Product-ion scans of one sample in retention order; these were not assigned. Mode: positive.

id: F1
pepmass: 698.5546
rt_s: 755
ms2:
- {MZ: 163.077, intensity: 19.8}
- {MZ: 181.051, intensity: 9.0}
- {MZ: 191.077, intensity: 7.9}
- {MZ: 207.071, intensity: 8.3}
- {MZ: 209.079, intensity: 19.1}
- {MZ: 253.075, intensity: 15.4}
- {MZ: 271.085, intensity: 9.2}
- {MZ: 289.089, intensity: 10.8}
- {MZ: 327.139, intensity: 14.0}
- {MZ: 383.209, intensity: 8.3}
- {MZ: 405.194, intensity: 8.8}
- {MZ: 439.275, intensity: 11.6}
- {MZ: 440.281, intensity: 8.3}
- {MZ: 479.259, intensity: 39.9}
- {MZ: 480.273, intensity: 10.5}
- {MZ: 496.342, intensity: 11.8}
- {MZ: 551.392, intensity: 8.5}
- {MZ: 591.383, intensity: 100.0}
- {MZ: 592.391, intensity: 10.3}

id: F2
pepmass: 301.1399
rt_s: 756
ms2:
- {MZ: 172.115, intensity: 38.8}
- {MZ: 211.814, intensity: 48.8}
- {MZ: 212.238, intensity: 100.0}
- {MZ: 299.110, intensity: 41.3}
- {MZ: 299.191, intensity: 31.4}

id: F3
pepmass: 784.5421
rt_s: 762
ms2:
- {MZ: 107.057, intensity: 5.3}
- {MZ: 107.073, intensity: 3.1}
- {MZ: 118.089, intensity: 4.3}
- {MZ: 122.096, intensity: 100.0}
- {MZ: 123.097, intensity: 15.0}
- {MZ: 124.089, intensity: 8.5}
- {MZ: 440.204, intensity: 5.0}
- {MZ: 495.262, intensity: 10.0}
- {MZ: 551.326, intensity: 4.4}
- {MZ: 607.380, intensity: 3.4}
- {MZ: 663.450, intensity: 14.7}
- {MZ: 664.461, intensity: 4.5}

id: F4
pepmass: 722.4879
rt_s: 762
ms2:
- {MZ: 311.297, intensity: 3.2}
- {MZ: 383.135, intensity: 5.3}
- {MZ: 439.201, intensity: 25.3}
- {MZ: 439.272, intensity: 4.5}
- {MZ: 440.205, intensity: 11.1}
- {MZ: 458.312, intensity: 4.7}
- {MZ: 494.982, intensity: 4.7}
- {MZ: 495.263, intensity: 100.0}
- {MZ: 496.267, intensity: 34.9}
- {MZ: 497.270, intensity: 10.5}
- {MZ: 498.268, intensity: 3.6}
- {MZ: 551.325, intensity: 40.0}
- {MZ: 552.325, intensity: 21.2}
- {MZ: 553.331, intensity: 4.9}
- {MZ: 607.388, intensity: 22.1}
- {MZ: 608.384, intensity: 9.1}
- {MZ: 663.449, intensity: 79.5}
- {MZ: 664.451, intensity: 35.6}
- {MZ: 665.457, intensity: 15.3}
- {MZ: 666.470, intensity: 3.9}
- {MZ: 685.432, intensity: 47.1}
- {MZ: 686.433, intensity: 19.6}

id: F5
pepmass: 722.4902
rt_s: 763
ms2:
- {MZ: 383.134, intensity: 3.1}
- {MZ: 384.145, intensity: 1.8}
- {MZ: 439.198, intensity: 11.2}
- {MZ: 440.205, intensity: 3.5}
- {MZ: 441.215, intensity: 1.8}
- {MZ: 495.263, intensity: 57.1}
- {MZ: 496.267, intensity: 16.4}
- {MZ: 497.266, intensity: 3.4}
- {MZ: 551.324, intensity: 21.5}
- {MZ: 552.328, intensity: 9.5}
- {MZ: 553.325, intensity: 2.5}
- {MZ: 607.383, intensity: 9.2}
- {MZ: 608.391, intensity: 4.3}
- {MZ: 609.400, intensity: 1.9}
- {MZ: 663.448, intensity: 68.1}
- {MZ: 664.453, intensity: 29.3}
- {MZ: 665.458, intensity: 9.2}
- {MZ: 666.460, intensity: 1.4}
- {MZ: 685.431, intensity: 100.0}
- {MZ: 686.432, intensity: 23.4}
- {MZ: 687.410, intensity: 1.3}
- {MZ: 687.448, intensity: 1.7}

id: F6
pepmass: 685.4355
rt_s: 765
ms2:
- {MZ: 495.254, intensity: 0.5}
- {MZ: 664.452, intensity: 0.7}
- {MZ: 665.457, intensity: 0.6}
- {MZ: 685.430, intensity: 100.0}

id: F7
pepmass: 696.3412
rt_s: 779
ms2:
- {MZ: 401.197, intensity: 4.2}
- {MZ: 597.247, intensity: 3.7}
- {MZ: 637.291, intensity: 13.6}
- {MZ: 638.286, intensity: 6.5}
- {MZ: 639.283, intensity: 5.8}
- {MZ: 653.318, intensity: 100.0}
- {MZ: 654.324, intensity: 54.3}
- {MZ: 655.319, intensity: 61.4}
- {MZ: 656.329, intensity: 28.8}
- {MZ: 657.321, intensity: 4.2}
- {MZ: 692.492, intensity: 4.8}
- {MZ: 693.474, intensity: 4.7}
- {MZ: 694.163, intensity: 4.3}
- {MZ: 694.356, intensity: 3.9}
- {MZ: 694.425, intensity: 5.6}

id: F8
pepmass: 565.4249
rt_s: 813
ms2:
- {MZ: 103.040, intensity: 7.5}
- {MZ: 199.119, intensity: 7.2}
- {MZ: 254.301, intensity: 7.6}
- {MZ: 282.281, intensity: 11.4}
- {MZ: 283.288, intensity: 4.7}
- {MZ: 310.316, intensity: 7.2}
- {MZ: 565.429, intensity: 100.0}

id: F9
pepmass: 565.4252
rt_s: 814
ms2:
- {MZ: 283.274, intensity: 5.3}
- {MZ: 309.323, intensity: 3.9}
- {MZ: 310.314, intensity: 8.8}
- {MZ: 563.380, intensity: 6.0}
- {MZ: 565.426, intensity: 100.0}

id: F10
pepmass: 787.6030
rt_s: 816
ms2:
- {MZ: 347.762, intensity: 7.1}
- {MZ: 495.257, intensity: 5.2}
- {MZ: 787.608, intensity: 100.0}

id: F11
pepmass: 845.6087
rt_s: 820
ms2:
- {MZ: 189.095, intensity: 5.7}
- {MZ: 190.091, intensity: 4.9}
- {MZ: 207.101, intensity: 8.6}
- {MZ: 217.093, intensity: 8.5}
- {MZ: 233.080, intensity: 7.7}
- {MZ: 235.092, intensity: 5.2}
- {MZ: 251.092, intensity: 4.7}
- {MZ: 279.084, intensity: 34.4}
- {MZ: 297.104, intensity: 7.3}
- {MZ: 305.191, intensity: 7.4}
- {MZ: 313.241, intensity: 6.2}
- {MZ: 334.215, intensity: 6.0}
- {MZ: 561.347, intensity: 5.5}
- {MZ: 621.352, intensity: 6.2}
- {MZ: 673.459, intensity: 8.0}
- {MZ: 733.478, intensity: 18.0}
- {MZ: 785.587, intensity: 13.4}
- {MZ: 786.593, intensity: 8.6}
- {MZ: 787.594, intensity: 6.0}
- {MZ: 842.637, intensity: 16.1}
- {MZ: 843.662, intensity: 8.1}
- {MZ: 845.614, intensity: 100.0}

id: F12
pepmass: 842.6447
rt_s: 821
ms2:
- {MZ: 193.076, intensity: 29.7}
- {MZ: 207.098, intensity: 25.0}
- {MZ: 218.104, intensity: 29.7}
- {MZ: 235.094, intensity: 59.9}
- {MZ: 261.074, intensity: 22.9}
- {MZ: 279.085, intensity: 55.7}
- {MZ: 297.103, intensity: 35.4}
- {MZ: 297.143, intensity: 26.0}
- {MZ: 509.221, intensity: 26.0}
- {MZ: 673.463, intensity: 40.1}
- {MZ: 674.457, intensity: 22.9}
- {MZ: 733.478, intensity: 22.4}
- {MZ: 734.501, intensity: 25.5}
- {MZ: 785.591, intensity: 27.6}
- {MZ: 786.599, intensity: 52.1}
- {MZ: 787.591, intensity: 30.2}
- {MZ: 840.626, intensity: 49.5}
- {MZ: 842.647, intensity: 100.0}

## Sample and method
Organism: Tunicata
MS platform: Bruker Maxis qTOF
Preparation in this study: Tunicate extracts analysed on a Bruker Maxis qTOF mass spectrometer.
Sample: method: Bruker Maxis qTOF; material: tunicate extract; setting: South Africa marine collection
Study: South African Tunicate Collection
Keywords: Tunicates
MassIVE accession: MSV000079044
